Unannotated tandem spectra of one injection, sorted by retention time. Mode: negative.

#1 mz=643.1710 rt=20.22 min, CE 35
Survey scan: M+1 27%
mz:303.063 ab:9
mz:321.118 ab:12
mz:479.177 ab:27
mz:497.203 ab:14
mz:539.248 ab:40
mz:625.161 ab:100

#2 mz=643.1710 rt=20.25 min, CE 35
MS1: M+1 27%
mz:304.128 ab:7
mz:321.124 ab:5
mz:438.207 ab:5
mz:479.203 ab:7
mz:480.202 ab:16
mz:498.150 ab:5
mz:539.195 ab:5
mz:540.305 ab:34
mz:626.133 ab:100

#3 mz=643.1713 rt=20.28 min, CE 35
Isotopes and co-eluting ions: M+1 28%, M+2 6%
mz:303.028 ab:11
mz:320.972 ab:5
mz:479.202 ab:30
mz:497.143 ab:11
mz:539.161 ab:37
mz:625.203 ab:100

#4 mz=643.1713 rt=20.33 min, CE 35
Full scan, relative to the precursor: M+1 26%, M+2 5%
mz:303.116 ab:11
mz:321.032 ab:8
mz:479.238 ab:24
mz:497.137 ab:11
mz:539.149 ab:31
mz:625.124 ab:100

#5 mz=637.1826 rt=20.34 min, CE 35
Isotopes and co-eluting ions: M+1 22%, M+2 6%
mz:338.968 ab:5
mz:475.117 ab:10
mz:503.297 ab:100
mz:552.460 ab:7
mz:619.219 ab:8

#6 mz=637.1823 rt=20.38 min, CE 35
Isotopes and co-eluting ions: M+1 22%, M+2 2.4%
mz:295.218 ab:5
mz:445.261 ab:9
mz:461.268 ab:5
mz:503.188 ab:100
mz:505.470 ab:4
mz:598.793 ab:16

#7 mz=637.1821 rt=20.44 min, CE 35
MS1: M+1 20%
mz:297.222 ab:6
mz:341.089 ab:14
mz:424.943 ab:12
mz:433.001 ab:17
mz:447.145 ab:8
mz:458.803 ab:7
mz:503.175 ab:100
mz:590.641 ab:7

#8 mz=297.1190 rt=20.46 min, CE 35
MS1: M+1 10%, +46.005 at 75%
mz:88.923 ab:11
mz:100.994 ab:28
mz:113.003 ab:23
mz:118.998 ab:13
mz:130.873 ab:6
mz:135.072 ab:100
mz:143.013 ab:17
mz:161.006 ab:54
mz:178.946 ab:21
mz:253.115 ab:5

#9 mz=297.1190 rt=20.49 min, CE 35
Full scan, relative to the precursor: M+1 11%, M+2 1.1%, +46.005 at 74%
mz:89.036 ab:9
mz:100.926 ab:19
mz:112.961 ab:23
mz:119.003 ab:14
mz:130.980 ab:6
mz:135.089 ab:100
mz:143.047 ab:17
mz:160.988 ab:41
mz:178.968 ab:22

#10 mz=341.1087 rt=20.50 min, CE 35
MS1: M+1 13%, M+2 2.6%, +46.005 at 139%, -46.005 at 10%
mz:100.948 ab:5
mz:113.002 ab:11
mz:119.017 ab:15
mz:130.874 ab:7
mz:142.879 ab:14
mz:161.030 ab:22
mz:179.003 ab:100
mz:235.047 ab:6
mz:295.145 ab:24
mz:323.119 ab:5

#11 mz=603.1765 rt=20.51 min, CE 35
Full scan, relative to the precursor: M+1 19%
mz:411.112 ab:9
mz:439.285 ab:4
mz:471.261 ab:45
mz:525.176 ab:22
mz:543.293 ab:100
mz:557.091 ab:8
mz:571.185 ab:5

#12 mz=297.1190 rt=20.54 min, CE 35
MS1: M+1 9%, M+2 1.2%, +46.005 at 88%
mz:88.997 ab:12
mz:100.987 ab:20
mz:112.977 ab:18
mz:118.932 ab:17
mz:131.001 ab:4
mz:135.078 ab:100
mz:143.060 ab:16
mz:158.977 ab:5
mz:160.980 ab:43
mz:178.891 ab:22

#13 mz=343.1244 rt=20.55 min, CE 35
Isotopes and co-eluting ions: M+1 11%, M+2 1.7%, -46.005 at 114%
mz:297.137 ab:100

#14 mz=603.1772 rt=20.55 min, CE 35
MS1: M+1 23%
mz:411.192 ab:11
mz:439.163 ab:4
mz:471.190 ab:42
mz:493.234 ab:4
mz:525.163 ab:24
mz:543.203 ab:100
mz:571.301 ab:7

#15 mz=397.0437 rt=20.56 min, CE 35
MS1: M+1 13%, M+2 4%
mz:351.070 ab:100

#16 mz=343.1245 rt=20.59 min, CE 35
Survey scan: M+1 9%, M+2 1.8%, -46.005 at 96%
mz:297.088 ab:100

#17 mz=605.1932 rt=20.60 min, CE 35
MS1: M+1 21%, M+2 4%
mz:265.171 ab:15
mz:283.157 ab:14
mz:317.226 ab:8
mz:397.254 ab:8
mz:415.206 ab:15
mz:544.205 ab:9
mz:573.212 ab:100
mz:587.320 ab:6

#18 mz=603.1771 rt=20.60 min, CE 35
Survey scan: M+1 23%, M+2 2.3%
mz:337.164 ab:9
mz:393.289 ab:4
mz:411.240 ab:8
mz:471.274 ab:49
mz:525.112 ab:27
mz:543.267 ab:100
mz:571.196 ab:5

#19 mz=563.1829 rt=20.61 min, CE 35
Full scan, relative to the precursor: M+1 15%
mz:220.874 ab:46
mz:247.076 ab:13
mz:264.820 ab:62
mz:269.189 ab:9
mz:297.052 ab:24
mz:339.234 ab:22
mz:357.245 ab:23
mz:413.187 ab:20
mz:429.015 ab:12
mz:431.146 ab:16
mz:473.267 ab:28
mz:501.334 ab:13
mz:519.112 ab:10
mz:545.037 ab:100

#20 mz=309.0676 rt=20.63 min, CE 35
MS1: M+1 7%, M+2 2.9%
mz:128.975 ab:9
mz:145.166 ab:8
mz:161.008 ab:10
mz:178.933 ab:10
mz:181.145 ab:9
mz:213.157 ab:5
mz:257.095 ab:87
mz:274.159 ab:9
mz:275.123 ab:100
mz:290.150 ab:7
mz:291.182 ab:61

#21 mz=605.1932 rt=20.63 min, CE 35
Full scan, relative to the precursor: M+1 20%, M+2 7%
mz:265.194 ab:14
mz:283.118 ab:9
mz:317.206 ab:8
mz:397.219 ab:5
mz:415.206 ab:18
mz:511.149 ab:5
mz:529.316 ab:4
mz:544.286 ab:5
mz:573.248 ab:100

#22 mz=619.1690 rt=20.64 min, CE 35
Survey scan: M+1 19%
mz:309.153 ab:7
mz:411.083 ab:6
mz:429.164 ab:90
mz:453.169 ab:8
mz:471.289 ab:36
mz:525.233 ab:10
mz:543.219 ab:57
mz:569.241 ab:5
mz:575.274 ab:5
mz:587.225 ab:100
mz:601.170 ab:30

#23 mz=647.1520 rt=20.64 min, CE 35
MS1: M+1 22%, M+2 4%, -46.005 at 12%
mz:269.253 ab:8
mz:309.193 ab:74
mz:335.274 ab:5
mz:337.212 ab:100
mz:348.964 ab:16
mz:351.146 ab:6
mz:396.324 ab:9
mz:415.020 ab:4
mz:465.131 ab:5
mz:478.967 ab:4
mz:543.308 ab:4
mz:587.066 ab:13
mz:605.365 ab:10
mz:615.466 ab:7

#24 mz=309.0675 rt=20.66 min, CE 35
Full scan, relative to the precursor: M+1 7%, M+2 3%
mz:129.025 ab:8
mz:145.028 ab:8
mz:160.995 ab:12
mz:179.040 ab:9
mz:181.147 ab:7
mz:213.070 ab:6
mz:256.151 ab:9
mz:257.167 ab:89
mz:274.323 ab:14
mz:275.096 ab:100
mz:290.351 ab:11
mz:291.105 ab:58

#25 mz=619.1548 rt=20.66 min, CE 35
mz:309.065 ab:11
mz:317.157 ab:4
mz:411.251 ab:7
mz:429.184 ab:96
mz:453.209 ab:7
mz:471.228 ab:35
mz:525.239 ab:10
mz:543.258 ab:58
mz:569.247 ab:5
mz:575.213 ab:5
mz:587.141 ab:100
mz:601.218 ab:28

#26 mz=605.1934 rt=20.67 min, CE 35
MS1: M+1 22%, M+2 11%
mz:247.194 ab:4
mz:265.152 ab:17
mz:283.168 ab:14
mz:317.179 ab:8
mz:397.269 ab:7
mz:415.132 ab:17
mz:471.748 ab:4
mz:544.226 ab:10
mz:573.215 ab:100
mz:587.186 ab:6

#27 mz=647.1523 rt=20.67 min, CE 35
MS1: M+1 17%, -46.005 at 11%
mz:265.204 ab:14
mz:275.146 ab:16
mz:309.201 ab:68
mz:337.143 ab:100
mz:348.061 ab:19
mz:349.063 ab:34
mz:397.213 ab:22
mz:515.218 ab:11
mz:573.166 ab:12
mz:586.249 ab:10
mz:587.253 ab:43
mz:605.222 ab:26
mz:615.314 ab:37
mz:629.688 ab:12

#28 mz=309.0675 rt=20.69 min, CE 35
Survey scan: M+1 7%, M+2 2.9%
mz:129.090 ab:8
mz:145.055 ab:10
mz:160.918 ab:12
mz:179.087 ab:8
mz:181.104 ab:10
mz:213.149 ab:6
mz:256.086 ab:7
mz:257.093 ab:92
mz:274.252 ab:14
mz:275.069 ab:100
mz:290.163 ab:9
mz:291.086 ab:63

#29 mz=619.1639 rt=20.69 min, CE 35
mz:309.116 ab:8
mz:411.198 ab:6
mz:429.153 ab:85
mz:453.286 ab:6
mz:471.202 ab:31
mz:525.246 ab:8
mz:543.169 ab:62
mz:575.228 ab:6
mz:587.187 ab:100
mz:601.276 ab:24

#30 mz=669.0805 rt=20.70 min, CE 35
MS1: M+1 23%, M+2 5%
mz:545.072 ab:100

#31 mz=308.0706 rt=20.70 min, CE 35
mz:129.028 ab:6
mz:144.041 ab:8
mz:161.084 ab:8
mz:178.008 ab:6
mz:180.043 ab:6
mz:211.986 ab:5
mz:256.143 ab:86
mz:273.260 ab:4
mz:274.175 ab:100
mz:290.129 ab:67

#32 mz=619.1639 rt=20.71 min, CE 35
mz:411.077 ab:8
mz:429.181 ab:52
mz:430.301 ab:74
mz:471.186 ab:23
mz:472.151 ab:25
mz:525.193 ab:5
mz:526.246 ab:13
mz:543.248 ab:12
mz:544.185 ab:55
mz:570.080 ab:5
mz:576.363 ab:7
mz:587.198 ab:20
mz:588.265 ab:100
mz:602.124 ab:37

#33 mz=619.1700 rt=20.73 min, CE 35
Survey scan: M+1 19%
mz:309.126 ab:4
mz:411.231 ab:5
mz:429.259 ab:82
mz:453.215 ab:7
mz:471.140 ab:30
mz:525.278 ab:7
mz:543.286 ab:58
mz:575.136 ab:6
mz:587.183 ab:100
mz:601.239 ab:24

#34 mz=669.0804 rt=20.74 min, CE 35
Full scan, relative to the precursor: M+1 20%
mz:545.026 ab:100

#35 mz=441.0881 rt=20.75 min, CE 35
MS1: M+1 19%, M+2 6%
mz:193.071 ab:21
mz:351.168 ab:6
mz:379.220 ab:82
mz:395.052 ab:25
mz:397.062 ab:100
mz:410.931 ab:9
mz:422.940 ab:5

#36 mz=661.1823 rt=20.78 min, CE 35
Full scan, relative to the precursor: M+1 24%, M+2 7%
mz:351.061 ab:5
mz:453.263 ab:6
mz:471.221 ab:64
mz:495.096 ab:6
mz:513.215 ab:12
mz:567.297 ab:14
mz:585.283 ab:44
mz:601.225 ab:9
mz:619.193 ab:11
mz:629.145 ab:100
mz:643.286 ab:20

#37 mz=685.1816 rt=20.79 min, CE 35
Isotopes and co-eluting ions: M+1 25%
mz:303.091 ab:5
mz:321.090 ab:5
mz:344.918 ab:5
mz:479.256 ab:5
mz:521.089 ab:16
mz:581.216 ab:17
mz:625.076 ab:21
mz:667.212 ab:100

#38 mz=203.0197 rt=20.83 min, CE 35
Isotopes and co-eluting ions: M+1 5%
mz:68.961 ab:41
mz:72.925 ab:10
mz:78.976 ab:5
mz:86.953 ab:14
mz:96.915 ab:100
mz:99.039 ab:5
mz:114.988 ab:44
mz:129.077 ab:10
mz:140.953 ab:86
mz:157.103 ab:7
mz:159.057 ab:18
mz:185.038 ab:18

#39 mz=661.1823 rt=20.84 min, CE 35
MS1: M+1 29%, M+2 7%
mz:453.132 ab:5
mz:471.225 ab:70
mz:495.152 ab:5
mz:507.347 ab:4
mz:512.726 ab:5
mz:513.327 ab:23
mz:535.235 ab:4
mz:567.114 ab:17
mz:585.249 ab:52
mz:601.328 ab:14
mz:619.275 ab:16
mz:629.227 ab:100
mz:643.239 ab:26

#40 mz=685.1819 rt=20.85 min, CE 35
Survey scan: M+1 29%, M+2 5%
mz:303.115 ab:16
mz:320.904 ab:5
mz:479.185 ab:5
mz:480.870 ab:5
mz:492.948 ab:4
mz:521.224 ab:17
mz:539.122 ab:10
mz:581.142 ab:20
mz:624.653 ab:5
mz:625.276 ab:22
mz:641.153 ab:5
mz:667.218 ab:100

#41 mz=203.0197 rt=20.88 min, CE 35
mz:69.005 ab:39
mz:73.002 ab:9
mz:87.013 ab:15
mz:97.046 ab:100
mz:113.108 ab:5
mz:114.917 ab:33
mz:117.035 ab:4
mz:128.959 ab:10
mz:140.996 ab:77
mz:159.032 ab:14
mz:185.007 ab:14

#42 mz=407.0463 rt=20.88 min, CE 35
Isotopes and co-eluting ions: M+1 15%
mz:191.027 ab:7
mz:203.060 ab:46
mz:232.973 ab:28
mz:275.048 ab:19
mz:284.891 ab:6
mz:303.109 ab:99
mz:345.289 ab:5
mz:361.380 ab:7
mz:389.077 ab:100

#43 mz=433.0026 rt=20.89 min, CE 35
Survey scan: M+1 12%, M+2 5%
mz:191.074 ab:100
mz:203.092 ab:7
mz:329.053 ab:12
mz:414.988 ab:23

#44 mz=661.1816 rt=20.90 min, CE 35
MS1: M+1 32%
mz:453.081 ab:6
mz:471.257 ab:60
mz:513.254 ab:16
mz:567.237 ab:15
mz:569.300 ab:5
mz:585.289 ab:33
mz:601.146 ab:10
mz:619.313 ab:10
mz:629.146 ab:100
mz:643.151 ab:20

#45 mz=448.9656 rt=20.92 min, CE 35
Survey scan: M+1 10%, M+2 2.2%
mz:344.936 ab:81
mz:430.992 ab:100

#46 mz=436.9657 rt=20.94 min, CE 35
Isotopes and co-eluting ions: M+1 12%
mz:229.050 ab:30
mz:257.843 ab:6
mz:301.875 ab:4
mz:314.979 ab:19
mz:332.038 ab:13
mz:333.073 ab:100
mz:391.929 ab:4
mz:417.842 ab:9
mz:418.942 ab:33

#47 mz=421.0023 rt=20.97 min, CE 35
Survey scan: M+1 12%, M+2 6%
mz:191.008 ab:100
mz:402.970 ab:8

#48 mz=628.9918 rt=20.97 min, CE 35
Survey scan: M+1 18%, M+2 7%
mz:436.346 ab:8
mz:436.999 ab:100

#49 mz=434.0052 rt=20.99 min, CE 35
mz:228.992 ab:29
mz:257.833 ab:4
mz:314.840 ab:19
mz:331.759 ab:12
mz:332.996 ab:100
mz:391.841 ab:4
mz:418.058 ab:9
mz:419.019 ab:35

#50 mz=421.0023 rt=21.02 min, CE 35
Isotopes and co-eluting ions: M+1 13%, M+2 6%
mz:191.013 ab:100
mz:316.972 ab:5
mz:403.021 ab:7

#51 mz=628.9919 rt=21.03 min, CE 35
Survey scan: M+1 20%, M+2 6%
mz:201.094 ab:5
mz:437.000 ab:100
mz:471.239 ab:6
mz:524.970 ab:5

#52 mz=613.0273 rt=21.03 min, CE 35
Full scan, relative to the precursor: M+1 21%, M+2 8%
mz:403.030 ab:5
mz:420.998 ab:100

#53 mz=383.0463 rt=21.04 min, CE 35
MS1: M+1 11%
mz:203.017 ab:12
mz:251.210 ab:7
mz:263.297 ab:5
mz:293.013 ab:5
mz:323.229 ab:23
mz:337.334 ab:11
mz:341.151 ab:100
mz:365.405 ab:6

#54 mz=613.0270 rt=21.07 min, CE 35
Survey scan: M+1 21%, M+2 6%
mz:421.011 ab:100

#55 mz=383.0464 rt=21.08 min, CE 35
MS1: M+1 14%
mz:203.191 ab:6
mz:263.071 ab:7
mz:293.008 ab:6
mz:323.131 ab:22
mz:337.206 ab:7
mz:341.221 ab:100
mz:365.246 ab:11

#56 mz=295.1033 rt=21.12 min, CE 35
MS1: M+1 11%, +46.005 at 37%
mz:101.053 ab:7
mz:113.019 ab:8
mz:115.054 ab:15
mz:118.997 ab:6
mz:132.994 ab:100
mz:175.081 ab:6

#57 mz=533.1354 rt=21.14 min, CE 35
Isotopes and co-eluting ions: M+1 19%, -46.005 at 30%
mz:191.009 ab:100
mz:236.912 ab:13
mz:245.225 ab:18
mz:319.241 ab:52
mz:339.057 ab:19
mz:341.004 ab:17
mz:345.105 ab:21
mz:431.300 ab:21
mz:435.112 ab:50
mz:457.352 ab:16
mz:470.675 ab:23
mz:471.485 ab:36
mz:486.851 ab:20
mz:515.159 ab:11

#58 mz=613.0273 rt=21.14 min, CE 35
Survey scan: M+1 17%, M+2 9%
mz:421.013 ab:100

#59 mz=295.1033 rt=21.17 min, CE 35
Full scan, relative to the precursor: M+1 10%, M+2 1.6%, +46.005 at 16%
mz:89.013 ab:4
mz:100.992 ab:9
mz:113.052 ab:8
mz:115.010 ab:16
mz:118.961 ab:6
mz:132.975 ab:100
mz:174.972 ab:5

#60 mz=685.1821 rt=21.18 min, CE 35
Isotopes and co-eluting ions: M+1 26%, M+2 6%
mz:217.022 ab:6
mz:303.234 ab:8
mz:320.985 ab:14
mz:345.124 ab:7
mz:493.134 ab:6
mz:521.190 ab:20
mz:539.151 ab:7
mz:581.229 ab:23
mz:625.149 ab:13
mz:667.167 ab:100

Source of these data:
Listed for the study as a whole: Petroselinum crispum, blank sample
Instrument: LTQ-FT (Thermo Fisher Scientific)
Run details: organism: Petroselinum crispum; treatment: greenhouse grown, 15N labeled; cultivar: Paramount
Data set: LC-MS analysis of parsley
